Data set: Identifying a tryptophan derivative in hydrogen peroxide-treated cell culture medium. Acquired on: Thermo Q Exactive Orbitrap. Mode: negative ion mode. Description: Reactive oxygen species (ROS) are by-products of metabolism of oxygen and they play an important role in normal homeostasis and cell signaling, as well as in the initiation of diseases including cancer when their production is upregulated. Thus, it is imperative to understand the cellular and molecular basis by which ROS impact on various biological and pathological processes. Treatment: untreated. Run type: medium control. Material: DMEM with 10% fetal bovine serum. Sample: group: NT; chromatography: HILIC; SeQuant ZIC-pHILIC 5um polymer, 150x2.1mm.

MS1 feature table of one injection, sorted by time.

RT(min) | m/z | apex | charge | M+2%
22.97 | 250.9476 | 9.3e4 | - | -
23.01 | 91.0389 | 1.4e5 | - | -
23.01 | 93.0178 | 5.4e4 | - | -
23.06 | 107.0352 | 1.5e5 | - | -
23.08 | 109.0396 | 1.1e5 | - | -
23.08 | 93.0179 | 5.8e4 | - | -
23.08 | 132.0557 | 5.5e4 | - | -
23.08 | 122.0349 | 4.9e4 | - | -
23.08 | 148.0507 | 4.8e4 | - | -
23.08 | 91.0290 | 4.7e4 | - | -
23.08 | 163.0617 | 4.6e4 | - | -
23.08 | 136.0507 | 4.4e4 | - | -
23.08 | 131.0353 | 3.4e4 | - | -
23.08 | 108.0192 | 3.3e4 | - | -
23.08 | 134.0350 | 3.0e4 | - | -
23.08 | 120.0557 | 2.8e4 | - | -
23.08 | 91.0055 | 2.5e4 | - | -
23.11 | 121.0509 | 2.6e4 | - | -
23.15 | 154.9589 | 5.8e4 | - | -
23.18 | 68.0130 | 2.9e4 | - | -
23.22 | 114.9353 | 7.2e4 | - | -
23.29 | 172.9695 | 1.7e5 | - | -
23.29 | 254.9190 | 5.2e4 | - | -
23.29 | 94.9631 | 4.4e4 | - | -
23.45 | 93.0178 | 6.4e4 | - | -
23.50 | 114.9353 | 8.7e4 | - | -
23.57 | 93.0178 | 6.6e4 | - | -
23.59 | 121.0397 | 2.4e4 | - | -
23.59 | 175.0618 | 2.3e4 | - | -
23.62 | 98.9657 | 4.4e4 | - | -
23.66 | 91.0389 | 1.6e5 | - | -
23.68 | 91.0290 | 3.8e4 | - | -
23.68 | 134.0349 | 3.2e4 | - | -
23.71 | 145.0510 | 4.6e4 | - | -
23.73 | 91.0050 | 2.4e4 | - | -
23.80 | 122.0349 | 6.0e4 | - | -
23.80 | 132.0557 | 5.9e4 | - | -
23.80 | 91.0290 | 5.1e4 | - | -
23.80 | 148.0507 | 4.5e4 | - | -
23.80 | 136.0506 | 4.5e4 | - | -
